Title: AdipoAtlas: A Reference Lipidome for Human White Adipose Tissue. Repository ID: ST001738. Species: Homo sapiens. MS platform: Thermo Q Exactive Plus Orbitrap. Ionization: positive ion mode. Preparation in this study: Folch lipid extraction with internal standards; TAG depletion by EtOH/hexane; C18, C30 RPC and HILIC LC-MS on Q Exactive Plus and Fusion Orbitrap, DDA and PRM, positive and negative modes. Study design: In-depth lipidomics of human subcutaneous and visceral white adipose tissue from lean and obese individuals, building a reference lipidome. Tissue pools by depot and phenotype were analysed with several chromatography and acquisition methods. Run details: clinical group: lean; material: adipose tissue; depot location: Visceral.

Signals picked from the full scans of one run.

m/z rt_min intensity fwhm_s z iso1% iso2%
203.973 6.44 2.1e5 6 - - -
158.973 6.44 5.9e5 11 - - -
906.560 6.44 5.2e5 7 1 66 -
762.542 6.44 4.7e5 6 1 49 -
816.064 6.44 4.6e5 3 - - -
474.793 6.44 4.2e5 13 2 63 -
854.700 6.44 2.8e5 8 - - -
789.087 6.44 2.6e5 6 - - -
216.086 6.45 2.5e6 4 - - -
755.542 6.45 4.1e5 7 - - -
391.772 6.45 3.0e5 4 - - -
506.770 6.45 2.6e5 4 - - -
740.559 6.46 1.9e6 13 - - -
797.590 6.46 1.6e6 8 - - -
798.601 6.46 1.5e6 8 - - -
800.617 6.46 1.4e6 7 - - -
337.285 6.46 5.6e5 6 1 33 -
1178.861 6.46 3.9e5 5 - - -
972.590 6.46 3.9e5 7 - - -
815.056 6.46 3.2e5 5 2 81 -
1190.386 6.46 3.0e5 7 1 54 -
882.554 6.46 2.4e5 6 1 64 -
196.144 6.46 2.3e5 8 - - -
809.084 6.47 2.4e6 6 - - -
808.077 6.47 2.0e6 6 - - -
411.770 6.47 1.0e6 4 2 43 -
730.575 6.47 6.4e5 6 1 47 -
816.568 6.47 3.4e5 6 2 72 -
412.778 6.48 1.5e6 8 2 43 -
171.149 6.48 5.1e5 21 - - -
214.084 6.48 4.4e5 7 - - -
893.605 6.48 3.1e5 7 - - -
774.569 6.48 2.3e5 5 - - -
487.791 6.48 2.3e5 8 - - -
798.094 6.49 1.2e6 6 1 66 20
741.562 6.49 9.3e5 13 - - -
784.548 6.49 5.7e5 7 - - -
792.552 6.49 3.7e5 5 - - -
826.574 6.50 1.8e6 7 1 60 18
816.649 6.50 9.3e5 8 1 65 21
